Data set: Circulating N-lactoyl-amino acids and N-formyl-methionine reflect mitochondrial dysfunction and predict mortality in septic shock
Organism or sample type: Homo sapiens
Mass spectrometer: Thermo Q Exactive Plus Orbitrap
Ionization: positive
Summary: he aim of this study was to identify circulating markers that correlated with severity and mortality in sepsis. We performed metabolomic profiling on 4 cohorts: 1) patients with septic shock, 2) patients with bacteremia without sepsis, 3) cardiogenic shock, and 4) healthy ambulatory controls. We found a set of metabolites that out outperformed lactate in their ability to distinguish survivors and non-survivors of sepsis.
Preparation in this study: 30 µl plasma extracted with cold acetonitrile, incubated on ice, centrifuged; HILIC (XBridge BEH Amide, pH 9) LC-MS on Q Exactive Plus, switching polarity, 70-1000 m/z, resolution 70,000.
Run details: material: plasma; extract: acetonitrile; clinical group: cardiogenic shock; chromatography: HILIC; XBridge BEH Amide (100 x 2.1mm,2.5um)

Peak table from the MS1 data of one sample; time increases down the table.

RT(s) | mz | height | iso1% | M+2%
266 | 364.142 | 4.7e4 | - | -
266 | 468.236 | 4.6e4 | - | -
266 | 115.095 | 3.6e4 | - | -
266 | 225.207 | 3.4e4 | - | -
266 | 180.087 | 3.3e4 | - | -
267 | 152.068 | 5.0e5 | - | -
267 | 174.050 | 3.3e5 | - | -
267 | 131.083 | 1.8e5 | - | -
267 | 329.142 | 1.6e5 | - | -
267 | 173.128 | 1.3e5 | - | -
267 | 82.065 | 1.1e5 | - | -
267 | 237.019 | 7.5e4 | - | -
267 | 158.081 | 7.4e4 | - | -
267 | 297.106 | 7.3e4 | - | -
267 | 127.050 | 6.0e4 | - | -
267 | 170.080 | 5.7e4 | - | -
267 | 440.029 | 5.0e4 | - | -
267 | 74.024 | 4.7e4 | - | -
267 | 97.065 | 4.2e4 | - | -
267 | 171.113 | 3.6e4 | - | -
268 | 215.103 | 4.3e5 | 11 | -
268 | 102.091 | 3.7e5 | 7 | 25
268 | 172.097 | 2.1e5 | - | -
268 | 234.024 | 1.6e5 | - | -
268 | 156.065 | 1.2e5 | - | -
268 | 189.123 | 1.1e5 | - | -
268 | 168.042 | 1.0e5 | - | -
268 | 475.247 | 6.9e4 | - | -
268 | 216.058 | 5.2e4 | - | -
268 | 324.080 | 4.7e4 | - | -
268 | 196.058 | 4.6e4 | - | -
270 | 129.102 | 3.1e5 | - | -
270 | 186.112 | 2.1e5 | - | -
270 | 353.191 | 1.4e5 | - | -
270 | 277.116 | 1.2e5 | - | -
270 | 73.076 | 1.0e5 | - | -
270 | 164.071 | 8.2e4 | - | -
270 | 162.113 | 7.8e4 | - | -
270 | 147.117 | 7.5e4 | - | -
270 | 117.102 | 7.3e4 | - | -
270 | 96.922 | 7.2e4 | - | -
270 | 330.060 | 7.0e4 | - | -
270 | 151.084 | 6.6e4 | - | -
270 | 255.134 | 6.1e4 | - | -
270 | 192.040 | 6.0e4 | - | -
270 | 258.069 | 5.0e4 | - | -
270 | 141.041 | 4.6e4 | - | -
270 | 131.118 | 3.6e4 | - | -
270 | 98.984 | 3.5e4 | - | -
271 | 204.087 | 7.3e5 | 6 | -
271 | 114.091 | 4.7e5 | - | -
271 | 222.097 | 3.5e5 | 9 | -
271 | 206.040 | 3.1e5 | - | -
271 | 148.114 | 2.8e5 | - | -
271 | 186.076 | 2.6e5 | - | -
271 | 162.076 | 2.5e5 | - | -
271 | 132.065 | 2.0e5 | - | -
271 | 138.055 | 2.0e5 | - | -
271 | 198.974 | 1.8e5 | - | -
271 | 192.123 | 1.7e5 | - | -
271 | 126.055 | 1.3e5 | - | -
271 | 230.139 | 1.1e5 | - | -
271 | 199.058 | 8.9e4 | - | -
271 | 120.066 | 7.6e4 | - | -
271 | 592.368 | 6.4e4 | - | -
271 | 237.123 | 5.1e4 | - | -
271 | 157.975 | 4.8e4 | - | -
271 | 104.689 | 4.6e4 | - | -
271 | 103.530 | 4.5e4 | - | -
272 | 189.073 | 3.7e5 | - | -
272 | 104.992 | 3.3e5 | - | -
272 | 105.104 | 2.7e5 | - | -
272 | 128.071 | 2.5e5 | - | -
272 | 184.058 | 2.1e5 | - | -
272 | 87.063 | 1.8e5 | - | -
272 | 150.051 | 1.6e5 | - | -
272 | 187.058 | 1.4e5 | - | -
272 | 184.037 | 1.0e5 | - | -
272 | 200.997 | 9.3e4 | - | -
272 | 279.031 | 7.8e4 | - | -
272 | 150.050 | 7.7e4 | - | -
272 | 386.124 | 7.6e4 | - | -
272 | 215.064 | 6.8e4 | - | -
272 | 107.967 | 6.5e4 | - | -
272 | 245.037 | 6.3e4 | - | -
272 | 360.127 | 5.7e4 | - | -
272 | 136.062 | 5.1e4 | - | -
272 | 234.087 | 4.9e4 | - | -
272 | 309.939 | 3.9e4 | - | -
273 | 162.014 | 7.3e5 | - | -
273 | 158.118 | 6.4e5 | 12 | -
273 | 154.047 | 6.4e5 | - | -
273 | 243.139 | 1.7e5 | - | -
273 | 144.066 | 1.7e5 | - | -
273 | 217.118 | 1.2e5 | - | -
273 | 90.055 | 1.1e5 | - | -
273 | 222.155 | 1.1e5 | - | -
273 | 151.055 | 1.1e5 | - | -
273 | 240.121 | 1.1e5 | - | -
273 | 172.040 | 7.6e4 | - | -
